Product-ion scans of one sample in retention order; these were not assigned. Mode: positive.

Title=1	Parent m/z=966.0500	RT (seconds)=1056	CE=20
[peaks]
269.004 = 25;
351.010 = 8;
433.013 = 52;
434.020 = 7;
515.016 = 100;
516.019 = 20;
597.020 = 46;
598.023 = 10;
679.022 = 48;
680.030 = 11;
761.025 = 32;
762.026 = 8;
843.033 = 40;
844.031 = 10;
925.042 = 21;
966.040 = 11

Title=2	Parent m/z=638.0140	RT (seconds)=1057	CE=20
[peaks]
104.996 = 15;
187.001 = 24;
269.004 = 100;
270.007 = 6;
351.008 = 11;
433.013 = 53;
434.015 = 5;
515.015 = 50;
516.021 = 7;
597.019 = 16

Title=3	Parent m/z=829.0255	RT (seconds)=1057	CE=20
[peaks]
254.990 = 7;
269.004 = 41;
351.006 = 14;
418.995 = 28;
433.012 = 74;
434.016 = 13;
501.001 = 62;
502.005 = 11;
515.015 = 100;
516.020 = 9;
583.005 = 15;
597.022 = 18;
665.008 = 43;
666.012 = 6;
679.023 = 25;
747.008 = 14

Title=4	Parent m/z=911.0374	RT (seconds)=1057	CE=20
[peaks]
269.003 = 31;
418.996 = 24;
433.011 = 85;
501.001 = 67;
515.017 = 100;
516.020 = 23;
583.003 = 36;
597.021 = 49;
665.007 = 33;
679.016 = 21;
747.008 = 40;
761.027 = 17;
829.023 = 23

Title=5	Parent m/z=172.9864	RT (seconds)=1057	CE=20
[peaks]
70.068 = 15;
90.980 = 77;
104.996 = 100

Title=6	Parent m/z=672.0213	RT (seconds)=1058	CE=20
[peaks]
104.996 = 11;
187.001 = 26;
254.988 = 12;
269.005 = 100;
270.007 = 7;
336.993 = 3;
351.008 = 18;
418.996 = 20;
433.013 = 62;
434.016 = 7;
501.000 = 20;
502.005 = 3;
515.016 = 57;
516.018 = 8;
582.998 = 8;
597.018 = 11;
665.009 = 7

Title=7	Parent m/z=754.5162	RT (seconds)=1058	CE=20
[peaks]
104.995 = 8;
187.001 = 16;
254.988 = 11;
269.005 = 89;
270.009 = 6;
351.008 = 20;
418.997 = 15;
433.012 = 74;
434.015 = 10;
501.002 = 33;
502.003 = 5;
515.017 = 100;
516.019 = 13;
583.002 = 11;
597.017 = 26;
598.018 = 4;
665.008 = 10;
679.021 = 19;
680.029 = 6;
747.020 = 7

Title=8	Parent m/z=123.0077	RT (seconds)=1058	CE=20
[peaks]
81.034 = 100

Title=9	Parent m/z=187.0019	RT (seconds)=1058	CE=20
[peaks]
104.996 = 100;
105.999 = 4

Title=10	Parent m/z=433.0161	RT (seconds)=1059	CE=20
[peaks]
104.996 = 100;
187.000 = 59;
269.004 = 61;
270.008 = 3

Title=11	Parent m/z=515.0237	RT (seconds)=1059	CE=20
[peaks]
104.996 = 48;
187.001 = 78;
188.004 = 3;
269.005 = 100;
270.008 = 6;
351.008 = 10;
433.013 = 32;
434.016 = 3;
515.016 = 8

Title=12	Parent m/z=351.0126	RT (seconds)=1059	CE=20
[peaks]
104.996 = 100;
187.000 = 39;
269.004 = 20

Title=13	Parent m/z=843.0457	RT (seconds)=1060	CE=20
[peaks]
269.005 = 25;
351.008 = 8;
433.013 = 53;
434.015 = 7;
515.017 = 100;
516.020 = 13;
597.020 = 23;
598.023 = 4;
679.026 = 38;
680.029 = 7;
761.029 = 12

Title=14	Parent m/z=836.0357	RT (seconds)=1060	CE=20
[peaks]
104.997 = 5;
187.001 = 7;
254.991 = 5;
269.005 = 44;
270.008 = 5;
351.008 = 14;
418.995 = 11;
433.012 = 64;
434.016 = 6;
501.001 = 23;
515.017 = 100;
516.015 = 14;
583.005 = 11;
597.021 = 25;
598.026 = 5;
665.005 = 11;
679.023 = 24;
680.028 = 5;
747.010 = 10;
761.027 = 14;
829.011 = 12

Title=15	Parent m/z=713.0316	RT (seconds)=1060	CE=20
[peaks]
104.997 = 9;
187.001 = 18;
254.988 = 9;
269.005 = 100;
270.008 = 8;
351.007 = 13;
418.997 = 17;
433.012 = 68;
434.017 = 8;
501.001 = 24;
502.004 = 5;
515.016 = 70;
516.018 = 11;
583.004 = 11;
597.021 = 18;
598.023 = 4;
665.011 = 9;
679.026 = 14

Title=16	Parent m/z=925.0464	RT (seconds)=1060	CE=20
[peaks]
269.004 = 17;
351.008 = 5;
433.012 = 46;
434.015 = 6;
515.016 = 100;
516.020 = 15;
517.019 = 3;
597.021 = 58;
598.025 = 9;
599.023 = 4;
679.024 = 34;
680.026 = 9;
761.028 = 33;
762.034 = 7;
843.031 = 27;
844.037 = 4;
925.037 = 34

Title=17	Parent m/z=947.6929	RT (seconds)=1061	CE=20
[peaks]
269.004 = 46;
433.014 = 58;
500.999 = 21;
515.017 = 100;
516.021 = 17;
597.023 = 38;
679.027 = 40;
761.030 = 19;
843.034 = 28;
925.042 = 15

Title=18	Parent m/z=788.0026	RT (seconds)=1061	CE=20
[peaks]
187.000 = 18;
269.004 = 68;
351.008 = 22;
418.994 = 12;
433.012 = 82;
500.999 = 21;
515.016 = 100;
516.019 = 17;
583.004 = 10;
597.018 = 28;
679.022 = 25;
761.026 = 11

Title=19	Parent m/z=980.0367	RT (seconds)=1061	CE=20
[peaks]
269.003 = 36;
433.011 = 41;
515.015 = 100;
597.017 = 34;
679.020 = 35;
843.036 = 25

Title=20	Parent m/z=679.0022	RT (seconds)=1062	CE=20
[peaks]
104.996 = 7;
187.000 = 13;
269.004 = 100;
270.008 = 7;
351.009 = 17;
433.013 = 57;
434.017 = 7;
515.016 = 81;
516.020 = 11;
517.022 = 3;
597.021 = 12

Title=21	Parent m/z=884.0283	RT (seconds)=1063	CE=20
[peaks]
269.004 = 33;
351.010 = 9;
433.012 = 58;
434.013 = 5;
515.016 = 100;
516.020 = 12;
597.021 = 31;
598.020 = 5;
679.023 = 32;
680.024 = 8;
761.029 = 27;
762.027 = 5;
843.028 = 25;
844.029 = 5

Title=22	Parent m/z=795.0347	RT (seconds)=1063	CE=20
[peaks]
187.001 = 11;
269.005 = 73;
351.009 = 21;
418.995 = 16;
433.013 = 72;
434.015 = 9;
501.001 = 29;
515.016 = 100;
516.017 = 11;
583.003 = 13;
597.018 = 27;
598.022 = 6;
665.006 = 11;
679.024 = 21;
747.013 = 10;
761.026 = 19

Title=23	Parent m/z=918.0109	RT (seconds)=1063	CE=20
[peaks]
269.005 = 33;
351.008 = 10;
418.995 = 7;
433.013 = 54;
434.020 = 7;
501.000 = 22;
515.017 = 100;
516.020 = 10;
583.008 = 11;
597.021 = 30;
665.013 = 10;
679.025 = 30;
747.013 = 11;
761.026 = 16;
829.015 = 21;
843.028 = 19

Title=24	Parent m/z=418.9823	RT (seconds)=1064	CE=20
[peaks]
90.980 = 9;
104.996 = 100;
172.984 = 12;
187.000 = 47;
254.988 = 28;
269.004 = 37;
270.008 = 4

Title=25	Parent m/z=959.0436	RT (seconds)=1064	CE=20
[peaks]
269.006 = 31;
433.013 = 51;
501.001 = 25;
515.017 = 100;
516.019 = 17;
583.004 = 18;
597.019 = 44;
679.023 = 44;
761.029 = 25;
829.015 = 21;
843.030 = 31

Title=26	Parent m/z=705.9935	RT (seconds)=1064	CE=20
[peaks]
104.996 = 12;
187.001 = 21;
254.989 = 8;
269.005 = 100;
351.008 = 13;
418.994 = 21;
433.013 = 56;
434.014 = 8;
500.999 = 25;
515.018 = 66;
583.001 = 10;
597.017 = 17;
665.008 = 8;
679.024 = 12

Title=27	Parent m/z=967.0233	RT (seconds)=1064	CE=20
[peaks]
269.005 = 30;
351.006 = 9;
433.012 = 49;
515.016 = 100;
516.018 = 10;
597.020 = 38;
679.026 = 39;
761.028 = 32;
762.028 = 9;
843.031 = 37;
925.036 = 27

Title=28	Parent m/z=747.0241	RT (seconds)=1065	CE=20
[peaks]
104.996 = 8;
187.001 = 12;
254.988 = 20;
269.005 = 100;
270.008 = 5;
336.993 = 8;
351.008 = 17;
418.996 = 50;
420.000 = 7;
433.012 = 79;
434.016 = 10;
501.002 = 56;
502.005 = 7;
515.016 = 61;
516.019 = 9;
583.004 = 60;
584.013 = 9;
597.021 = 29;
665.005 = 19;
679.026 = 10

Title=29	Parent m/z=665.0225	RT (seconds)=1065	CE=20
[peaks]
104.996 = 6;
187.001 = 12;
254.988 = 25;
269.004 = 100;
270.009 = 6;
336.992 = 6;
351.008 = 16;
418.997 = 25;
419.999 = 3;
433.013 = 38;
434.016 = 5;
501.001 = 58;
502.005 = 8;
515.018 = 45;
516.021 = 6;
583.003 = 9;
597.022 = 4

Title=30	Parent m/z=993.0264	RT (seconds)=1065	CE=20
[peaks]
269.005 = 46;
433.013 = 46;
501.001 = 44;
515.016 = 100;
583.003 = 23;
597.021 = 40;
665.011 = 61;
679.022 = 56;
747.007 = 49;
829.012 = 53;
843.035 = 22;
993.032 = 90

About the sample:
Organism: Homo sapiens
Instrument: Bruker Impact II QqTOF
Study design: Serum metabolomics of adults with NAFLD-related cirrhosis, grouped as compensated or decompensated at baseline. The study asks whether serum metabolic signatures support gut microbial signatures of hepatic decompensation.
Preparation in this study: Serum extracted with methanol and methyl tert-butyl ether, polar phase reconstituted in acetonitrile/water; HILIC (SeQuant ZIC-pHILIC) LC-MS/MS on Bruker Impact II QqTOF, data-dependent acquisition, positive mode.
Clinical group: compensated NAFLD-related cirrhosis
Material: serum
Method: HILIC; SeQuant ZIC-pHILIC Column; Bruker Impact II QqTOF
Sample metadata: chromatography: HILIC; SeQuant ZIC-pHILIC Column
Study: Cirrhosis-related metabolomics study
